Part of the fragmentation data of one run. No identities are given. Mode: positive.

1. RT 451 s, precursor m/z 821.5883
mz,RA
124.0364,4
189.1116,4
338.2462,4
377.2947,4
378.2992,5
391.3209,4
399.2839,23
400.2852,6
417.2961,29
418.3000,14
425.2197,4
425.2659,4
426.2771,5
426.3205,5
427.2809,100
428.2854,37
429.2518,4
429.2905,5
430.2878,4
431.3099,13
448.2787,4
509.3195,6

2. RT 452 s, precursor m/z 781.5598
mz,RA
82.9299,10
145.0916,9
175.0367,11
263.9403,9
274.1721,11
300.0101,13
356.2740,10
377.3096,10
385.1832,11
387.2504,100
388.2491,39
399.2876,69
400.2898,40
401.2973,10
417.2971,52
418.3038,9
427.2777,23
428.2855,16
429.3168,11
431.3138,12
431.9445,11
439.2775,10

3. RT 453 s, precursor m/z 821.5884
mz,RA
359.2916,2
399.2851,6
399.3357,2
400.2788,3
403.2821,2
417.2955,11
418.3032,2
425.2672,3
425.3214,6
426.2615,2
427.2809,100
428.2842,25
429.2874,4
431.2689,2
431.3139,7
509.3245,3

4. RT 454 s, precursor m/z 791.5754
mz,RA
314.0712,5
333.1291,5
354.8421,7
369.2448,6
387.2459,17
388.2721,6
389.2927,5
395.2562,15
396.2542,8
397.1738,10
397.2708,67
398.2737,39
399.2858,100
400.2889,19
401.2776,7
417.2952,80
418.2983,32
421.2708,7
427.2806,43
428.2819,15
429.2818,7
597.6302,5

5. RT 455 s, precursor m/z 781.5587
mz,RA
161.0968,5
197.1060,5
233.1023,5
249.0704,5
285.1755,5
307.2390,5
377.3101,5
381.2278,5
385.1777,7
387.2482,100
388.2541,38
389.2597,6
389.2727,7
399.2845,28
400.2900,9
404.3076,5
417.2945,26
418.2994,11
421.2655,5
422.3433,5
427.2761,8
447.2230,5

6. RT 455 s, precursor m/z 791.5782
mz,RA
149.0551,13
185.0304,13
337.1023,14
347.2516,14
359.2670,12
387.2030,13
387.2504,35
397.2687,100
397.3164,12
398.2677,37
399.2872,49
400.2953,23
417.2964,78
418.2997,41
419.2497,13
425.2611,13
426.2948,13
427.2798,48
428.2830,25
429.2917,14
592.1129,13
699.2933,13

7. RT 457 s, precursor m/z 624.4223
mz,RA
87.0277,13
93.0602,17
171.0408,13
184.0663,100
190.0503,23
195.0043,13
325.0153,13
327.2015,12
329.1872,14
337.0944,12
350.2802,13
363.0862,12
367.2533,13
369.2329,25
397.2318,13
413.3181,44
435.2857,20
479.2854,13
479.3563,24
564.2289,20
565.2528,12
621.3807,18

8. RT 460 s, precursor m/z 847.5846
mz,RA
184.0679,6
187.0942,6
343.0345,6
387.2679,10
389.2029,6
397.2717,20
401.3012,8
411.3815,6
419.2543,16
428.2870,8
431.1669,7
435.2845,100
436.2918,17
436.3375,6
437.2899,8
439.2842,8
447.3159,6
451.2820,8
453.2901,8
481.3011,6
611.4035,7
808.0021,12

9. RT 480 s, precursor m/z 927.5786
mz,RA
124.1085,12
193.1522,17
247.1412,12
431.3162,12
436.3676,12
441.2300,21
445.3285,12
453.2859,22
463.3440,14
467.2245,12
467.3037,14
469.2799,14
470.2931,13
471.3413,14
473.3217,31
483.3037,24
495.3427,15
519.3280,57
520.3322,61
605.3665,13
923.0068,22
927.5773,100

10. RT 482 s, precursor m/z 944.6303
mz,RA
111.1092,8
185.0926,6
262.1509,6
283.8878,6
287.1999,8
429.2957,8
430.3017,8
443.3124,8
451.9098,6
455.2186,6
465.2377,7
471.2483,8
471.3159,7
479.2682,6
481.3068,13
483.3093,100
484.3111,38
485.3193,7
486.3310,7
495.3593,6
499.2914,7
525.3907,6

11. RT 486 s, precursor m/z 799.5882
mz,RA
125.0547,10
150.0567,7
217.0418,8
222.9565,8
261.8999,7
335.3495,8
338.9631,8
339.2807,29
340.9680,9
364.1780,8
385.1657,7
411.2840,100
412.2859,31
447.3322,9
463.3187,8
467.3129,8
479.3063,8
479.3552,13
481.3241,10
483.3427,10
485.3184,12
486.3967,9

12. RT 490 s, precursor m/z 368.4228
mz,RA
91.0383,9
114.0645,9
117.0575,9
131.0781,17
145.0950,11
155.0062,8
169.0575,7
187.1400,12
225.1165,11
255.1841,10
266.9943,7
281.0476,7
283.2147,12
284.1790,9
285.0086,24
286.0183,9
299.0635,7
321.0885,14
324.3274,8
350.2024,12
351.1740,9
368.4230,100

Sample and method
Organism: Porites
Mass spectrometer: maXis
Study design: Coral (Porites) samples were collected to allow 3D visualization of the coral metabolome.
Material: coral tissue
Study: 3D Coral Metabolomics
